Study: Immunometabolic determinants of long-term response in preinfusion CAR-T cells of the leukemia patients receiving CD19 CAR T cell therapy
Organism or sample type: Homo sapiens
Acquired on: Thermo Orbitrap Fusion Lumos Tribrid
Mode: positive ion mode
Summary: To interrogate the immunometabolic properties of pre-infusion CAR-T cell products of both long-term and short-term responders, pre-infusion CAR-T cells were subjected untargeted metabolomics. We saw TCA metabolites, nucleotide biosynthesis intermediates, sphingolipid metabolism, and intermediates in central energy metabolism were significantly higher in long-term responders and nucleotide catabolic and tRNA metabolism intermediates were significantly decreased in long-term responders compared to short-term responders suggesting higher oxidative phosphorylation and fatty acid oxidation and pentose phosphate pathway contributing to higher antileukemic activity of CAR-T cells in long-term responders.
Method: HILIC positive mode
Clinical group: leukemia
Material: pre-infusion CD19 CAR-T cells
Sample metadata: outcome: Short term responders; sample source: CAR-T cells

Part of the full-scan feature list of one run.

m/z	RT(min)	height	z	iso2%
333.0795	7.98	9.7e4	-	-
146.1176	7.99	6.2e5	1	-
203.2198	7.99	2.4e5	-	-
269.0397	8.01	2.4e5	-	-
156.1132	8.01	1.1e5	-	-
97.0760	8.02	4.1e5	-	-
247.0578	8.02	3.2e5	-	-
291.0218	8.03	2.0e5	-	-
120.0032	8.03	1.3e5	-	-
420.0726	8.03	1.0e5	-	-
211.0123	8.03	8.9e4	-	-
162.9070	8.04	1.4e5	-	-
312.1292	8.04	1.3e5	-	-
97.0760	8.05	4.0e5	-	-
83.0603	8.06	5.6e5	-	-
124.0523	8.06	4.5e5	-	-
334.1110	8.06	1.8e5	-	-
80.9478	8.07	1.2e5	-	-
107.9668	8.08	1.8e5	-	-
393.0536	8.08	1.7e5	-	-
255.1010	8.10	1.9e5	-	-
277.0829	8.10	1.5e5	-	-
302.9397	8.10	1.5e5	-	-
257.0897	8.11	1.3e5	-	-
80.1309	8.13	3.1e5	-	-
126.1365	8.14	5.4e5	-	-
87.0917	8.14	4.4e5	-	-
296.0662	8.14	1.1e5	-	-
362.0952	8.14	9.8e4	-	-
84.0443	8.15	2.3e5	-	-
338.0508	8.15	2.2e5	-	-
252.1443	8.15	1.8e5	-	-
120.0808	8.15	9.9e4	-	-
83.0603	8.16	6.0e5	1	-
97.0759	8.16	4.0e5	-	-
184.0733	8.16	9.1e4	-	-
197.1033	8.17	2.5e5	-	-
221.0186	8.18	2.8e5	-	-
400.0509	8.18	2.5e5	-	-
455.0538	8.18	1.3e5	-	-
295.1026	8.18	9.0e4	-	-
104.1070	8.19	2.4e5	-	-
365.0696	8.19	1.6e5	-	-
537.1942	8.19	9.5e4	-	-
84.0443	8.20	8.6e5	-	-
101.0709	8.20	3.1e5	-	-
448.1432	8.20	1.4e5	-	-
191.0404	8.21	7.6e5	1	-
169.0583	8.21	1.2e5	-	-
166.0531	8.21	1.0e5	-	-
238.0452	8.22	1.3e5	-	-
310.9993	8.22	9.2e4	-	-
224.0950	8.24	9.0e4	-	-
158.1539	8.25	1.2e5	-	-
83.0603	8.26	5.5e5	-	-
106.0498	8.28	2.9e5	-	-
150.0138	8.28	1.7e5	-	-
124.0523	8.29	4.4e5	-	-
164.9300	8.30	3.6e5	-	-
178.2854	8.30	1.0e5	-	-
97.0759	8.32	4.4e5	1	-
288.2031	8.33	1.9e5	-	-
87.0553	8.34	2.2e5	-	-
83.0603	8.35	5.7e5	-	-
203.0525	8.35	1.3e5	-	-
385.1289	8.36	2.1e5	-	-
177.0247	8.39	2.6e5	-	-
332.0953	8.39	1.6e5	-	-
195.0029	8.40	2.6e5	-	-
198.0526	8.40	2.3e5	-	-
379.9859	8.40	1.6e5	-	-
176.1030	8.41	1.8e5	-	-
159.0764	8.41	1.5e5	-	-
365.1054	8.44	5.3e5	1	-
367.1211	8.46	9.1e4	-	-
236.9512	8.46	8.9e4	-	-
214.9692	8.47	8.4e5	-	-
334.9282	8.47	2.0e5	-	-
165.0509	8.48	2.1e5	-	-
97.0760	8.49	4.1e5	-	-
137.0587	8.49	9.4e4	-	-
83.0603	8.50	5.8e5	-	-
158.0125	8.50	2.6e5	-	-
266.1728	8.50	1.4e5	-	-
247.1290	8.50	1.1e5	-	-
474.1731	8.50	1.0e5	-	-
122.0812	8.51	5.6e5	1	-
540.0503	8.51	1.1e5	-	-
562.0317	8.51	1.0e5	-	-
115.0865	8.52	8.3e5	-	-
229.2024	8.52	2.0e5	-	-
414.0163	8.52	8.8e4	-	-
386.0263	8.52	1.2e5	-	-
695.1326	8.53	4.1e5	1	-
717.1143	8.53	3.2e5	1	-
427.0443	8.53	1.5e5	-	-
345.0709	8.53	1.5e5	-	-
194.0673	8.53	1.4e5	-	-
739.0965	8.53	1.3e5	-	-
266.0884	8.54	3.1e5	-	-
204.0866	8.54	1.5e5	-	-
358.1040	8.54	1.2e5	-	-
346.0550	8.54	1.0e5	-	-
386.0473	8.54	8.9e4	-	-
372.9790	8.54	8.6e4	-	-
490.0110	8.55	3.3e5	-	-
364.0653	8.56	5.3e5	1	-
333.0865	8.56	5.0e5	1	-
212.0778	8.56	4.8e5	-	-
511.9929	8.56	2.6e5	-	-
588.1102	8.56	1.3e5	-	-
355.0686	8.56	1.3e5	-	-
311.1240	8.56	8.6e4	-	-
349.1175	8.57	8.0e5	1	-
247.0939	8.57	8.0e5	1	-
228.0198	8.57	6.6e5	-	-
170.1651	8.57	6.4e5	1	-
124.0523	8.57	4.7e5	-	-
248.1242	8.57	2.9e5	-	-
380.1486	8.57	2.7e5	1	-
426.0478	8.57	2.1e5	-	-
183.0941	8.57	1.9e5	-	-
348.0905	8.57	1.8e5	-	-
137.0651	8.58	3.8e5	-	-
178.2849	8.58	1.4e5	-	-
186.9933	8.58	1.2e5	-	-
122.0964	8.59	8.0e5	-	-
167.0896	8.59	2.8e5	-	-
308.0913	8.59	2.2e5	1	-
106.0862	8.59	1.3e5	-	-
87.0917	8.60	5.4e5	-	-
694.0875	8.61	1.3e5	-	-
210.9931	8.61	4.8e5	-	-
113.0345	8.61	9.6e4	-	-
466.9838	8.63	3.6e5	1	-
97.0283	8.63	2.8e5	-	-
205.0036	8.63	1.0e5	-	-
96.0443	8.64	3.4e5	-	-
229.0038	8.64	3.1e5	-	-
488.9656	8.64	2.0e5	-	-
671.0608	8.64	1.7e5	-	-
137.0708	8.64	1.2e5	-	-
693.0420	8.64	1.2e5	-	-
649.0790	8.64	1.1e5	-	-
166.0674	8.64	1.0e5	-	-
218.1135	8.64	1.0e5	-	-
390.9887	8.64	9.9e4	-	-
83.0603	8.65	5.9e5	-	-
162.0761	8.65	2.8e5	-	-
200.0231	8.65	1.6e5	-	-
393.1092	8.65	1.3e5	-	-
193.0640	8.65	1.0e5	-	-
181.0285	8.66	5.2e5	-	-
138.0581	8.66	9.6e4	-	-
140.0018	8.67	7.6e5	-	-
157.9746	8.67	2.3e5	-	-
199.9991	8.67	1.1e5	-	-
175.0714	8.68	2.9e5	-	-
274.9903	8.68	1.9e5	-	-
188.0918	8.68	1.2e5	-	-
381.1004	8.68	1.1e5	-	-
251.0697	8.68	1.0e5	-	-
170.0924	8.68	9.9e4	-	-
83.0603	8.69	5.0e5	-	-
236.9983	8.69	3.2e5	-	-
139.9878	8.69	2.3e5	-	-
289.9806	8.69	9.8e4	-	-
87.0916	8.70	5.2e5	-	-
192.0244	8.70	4.9e5	-	-
393.0182	8.70	3.7e5	-	-
274.1875	8.70	2.2e5	-	-
311.9834	8.70	2.2e5	-	-
268.1404	8.70	1.6e5	-	-
241.0233	8.70	1.3e5	-	-
182.0786	8.70	1.2e5	-	-
255.0646	8.70	9.3e4	-	-
203.1502	8.71	2.7e5	-	-
490.9950	8.71	2.5e5	-	-
227.0340	8.71	1.2e5	-	-
512.9765	8.71	1.1e5	-	-
264.0013	8.71	9.2e4	-	-
262.9070	8.72	7.0e5	-	-
382.8656	8.72	2.3e5	-	-
496.1073	8.72	2.3e5	-	-
149.0574	8.72	2.0e5	-	-
352.0549	8.72	1.7e5	-	-
301.9571	8.72	1.2e5	-	-
85.0284	8.72	1.1e5	-	-
283.9842	8.72	9.7e4	-	-
290.0013	8.72	9.0e4	-	-
330.0731	8.73	8.8e5	1	-
346.9100	8.73	1.8e5	-	-
381.9610	8.73	1.0e5	-	-
531.0341	8.74	9.6e4	-	-
188.1758	8.75	2.1e5	-	-
170.0423	8.75	2.0e5	-	-
356.0757	8.76	9.8e4	-	-
585.8954	8.76	9.6e4	-	-
179.0486	8.76	9.1e4	-	-
358.8761	8.77	6.5e5	-	-
